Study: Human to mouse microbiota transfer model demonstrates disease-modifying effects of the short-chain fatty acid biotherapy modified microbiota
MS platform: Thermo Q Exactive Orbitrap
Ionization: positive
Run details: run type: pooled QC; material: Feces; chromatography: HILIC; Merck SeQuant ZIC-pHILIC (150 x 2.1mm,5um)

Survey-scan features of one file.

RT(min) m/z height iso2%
11.47 217.1546 3.8e5 -
11.47 314.1718 3.4e5 -
11.47 340.2182 2.8e5 -
11.47 224.0150 2.3e5 -
11.47 296.6640 1.9e5 -
11.47 212.0144 1.4e5 -
11.49 213.1786 2.6e5 -
11.50 221.1136 5.5e5 -
11.50 253.0805 3.3e5 -
11.50 103.9558 2.8e5 -
11.50 221.0929 2.6e5 -
11.50 128.9588 2.0e5 -
11.50 253.9245 1.9e5 -
11.50 210.1496 1.6e5 -
11.52 398.1964 1.2e6 -
11.52 209.0906 3.8e5 -
11.52 497.3385 3.2e5 -
11.52 380.8758 2.9e5 -
11.52 177.0552 2.3e5 -
11.52 128.9490 2.1e5 -
11.52 132.0813 1.8e5 -
11.52 246.1342 1.8e5 -
11.54 334.1617 5.2e5 -
11.54 225.1972 1.5e5 -
11.55 227.0801 1.0e6 -
11.55 189.0749 8.1e5 -
11.55 186.1129 2.3e5 -
11.57 894.4216 7.0e5 -
11.57 195.1221 6.6e5 -
11.57 331.7565 4.8e5 -
11.57 207.1052 2.2e5 -
11.57 170.0608 1.9e5 -
11.57 86.0602 1.9e5 -
11.57 169.0978 1.8e5 -
11.57 117.0575 1.8e5 -
11.57 107.9670 1.7e5 -
11.58 212.1123 5.3e5 -
11.58 170.1180 3.7e5 -
11.58 118.0654 3.1e5 -
11.58 146.0606 2.7e5 -
11.58 131.1183 2.4e5 -
11.58 227.1398 1.6e5 -
11.58 292.1152 1.6e5 -
11.60 447.7151 6.0e5 -
11.60 319.8963 2.7e5 -
11.60 277.7316 2.1e5 -
11.60 289.0542 2.0e5 -
11.60 262.1439 1.5e5 -
11.62 440.1852 3.6e5 -
11.62 144.0813 3.2e5 -
11.62 212.0565 2.7e5 -
11.62 128.9492 1.9e5 -
11.63 217.1410 1.2e6 -
11.63 243.0539 4.3e5 -
11.63 225.1324 4.3e5 -
11.63 249.0614 3.1e5 -
11.63 548.8665 2.5e5 -
11.63 159.0921 2.4e5 -
11.63 278.2118 1.9e5 -
11.63 318.2035 1.5e5 -
11.65 261.1088 3.9e5 -
11.65 375.2398 3.1e5 -
11.65 144.9768 1.6e5 -
11.65 154.0867 1.5e5 -
11.66 355.2235 2.2e5 -
11.66 180.0450 1.9e5 -
11.66 746.5701 1.4e5 -
11.66 235.9133 1.4e5 -
11.68 428.2068 1.3e6 -
11.68 252.9290 2.7e5 -
11.68 199.1084 2.7e5 -
11.68 214.1274 2.6e5 -
11.68 458.7057 2.3e5 -
11.68 343.1546 1.5e5 -
11.69 165.0551 2.0e5 -
11.69 155.1185 1.9e5 -
11.69 252.9165 1.7e5 -
11.69 186.1247 1.7e5 -
11.69 234.1343 1.6e5 -
11.69 175.0720 1.5e5 -
11.71 261.1454 3.1e5 -
11.71 217.0360 2.8e5 -
11.71 226.1919 1.5e5 -
11.73 168.0694 3.7e5 -
11.73 526.8842 3.5e5 -
11.73 283.0907 2.9e5 -
11.73 784.5839 1.9e5 -
11.73 164.0925 1.8e5 -
11.73 790.6247 1.6e5 -
11.73 446.2261 1.6e5 -
11.74 172.1339 5.5e5 -
11.74 340.2267 3.0e5 -
11.74 349.1360 2.5e5 -
11.74 536.2127 1.9e5 -
11.74 810.5996 1.8e5 -
11.76 296.1611 2.7e5 -
11.76 100.1122 1.6e5 -
11.77 446.8474 2.2e5 -
11.77 456.3532 2.1e5 -
11.77 453.4103 1.6e5 -
11.77 679.5722 1.5e5 -
11.77 355.1731 1.5e5 -
11.79 191.1035 3.6e5 -
11.79 340.3038 2.8e5 -
11.79 209.1656 1.8e5 -
11.79 300.7068 1.8e5 -
11.79 398.8729 1.7e5 -
11.79 334.8660 1.5e5 -
11.81 498.2324 3.8e5 -
11.81 288.2040 3.6e5 -
11.81 352.1176 1.8e5 -
11.82 318.9008 4.9e5 -
11.82 313.1517 1.5e5 -
11.84 236.1506 3.4e5 -
11.84 220.1064 2.3e5 -
11.84 301.1153 2.3e5 -
11.84 310.1770 2.2e5 -
11.84 413.7918 1.5e5 -
11.85 270.1455 1.5e6 -
11.85 127.0506 3.5e5 -
11.85 380.9012 3.4e5 -
11.85 328.1163 1.6e5 -
11.85 105.0742 1.5e5 -
11.85 222.1375 1.4e5 -
11.87 189.1241 1.0e6 -
11.87 154.1344 6.2e5 -
11.87 293.1363 6.1e5 -
11.87 296.9188 5.0e5 -
11.87 95.0605 2.2e5 -
11.87 223.6348 2.1e5 -
11.87 179.1271 1.4e5 -
11.88 340.8822 5.3e5 -
11.88 260.1976 2.0e5 -
11.90 262.1041 2.1e5 -
11.90 570.8487 1.7e5 -
11.90 424.8634 1.4e5 -
11.90 810.5989 1.4e5 -
11.92 274.9108 8.1e5 -
11.92 212.1347 4.3e5 -
11.92 366.1333 4.3e5 -
11.92 160.1337 2.9e5 -
11.92 464.8832 2.1e5 -
11.92 340.3383 1.9e5 -
11.92 118.0502 1.5e5 -
11.93 176.1287 1.1e6 -
11.93 402.8835 2.5e5 -
11.93 720.3214 1.4e5 -
11.95 234.9185 1.4e6 -
11.95 168.9466 1.3e6 -
11.95 441.2835 2.1e5 -
11.96 249.0964 2.2e5 -
11.96 246.0913 2.1e5 -
11.96 136.9502 1.4e5 -
11.98 289.1406 2.1e5 -
11.98 233.9156 1.6e5 -
12.00 199.0697 2.3e5 -
12.00 530.8183 1.8e5 -
12.00 246.1342 1.7e5 -
12.00 129.1026 1.6e5 -
12.00 746.5690 1.4e5 -
12.01 173.0427 3.5e5 -
12.01 464.8443 2.3e5 -
12.01 158.0817 2.0e5 -
12.01 428.1788 1.7e5 -
12.01 157.1090 1.6e5 -
12.03 218.1138 6.8e5 -
12.03 213.1336 1.5e5 -
12.04 89.0711 3.3e5 -
12.04 211.1812 3.1e5 -
12.04 383.2182 3.1e5 -
12.04 632.8490 2.0e5 -
12.04 220.1340 1.4e5 -
12.06 208.1339 2.3e5 -
12.06 206.1658 2.1e5 -
12.06 362.2414 1.8e5 -
12.06 472.3777 1.6e5 -
12.07 177.0875 9.3e5 -
12.07 362.0866 8.4e5 -
12.07 212.0624 4.0e5 -
12.09 151.0969 1.5e5 -
12.11 348.7742 1.9e5 -
12.11 144.1024 1.5e5 -
12.12 110.0713 4.4e5 -
12.12 213.0776 2.2e5 -
12.14 192.1243 1.0e6 -
12.14 215.1040 3.6e5 -
12.14 226.9053 1.9e5 -
12.14 212.0146 1.8e5 -
12.14 132.9651 1.5e5 -
12.14 171.1209 1.4e5 -
12.15 340.2265 2.4e5 -
12.15 326.0813 2.1e5 -
12.15 172.0976 1.6e5 -
12.15 379.2387 1.4e5 -
12.17 188.2015 1.2e6 -
12.17 130.0999 6.9e5 -
12.17 212.0790 4.8e5 -
12.17 248.1245 2.8e5 -
12.17 178.1079 2.2e5 -
12.17 268.1047 2.0e5 -
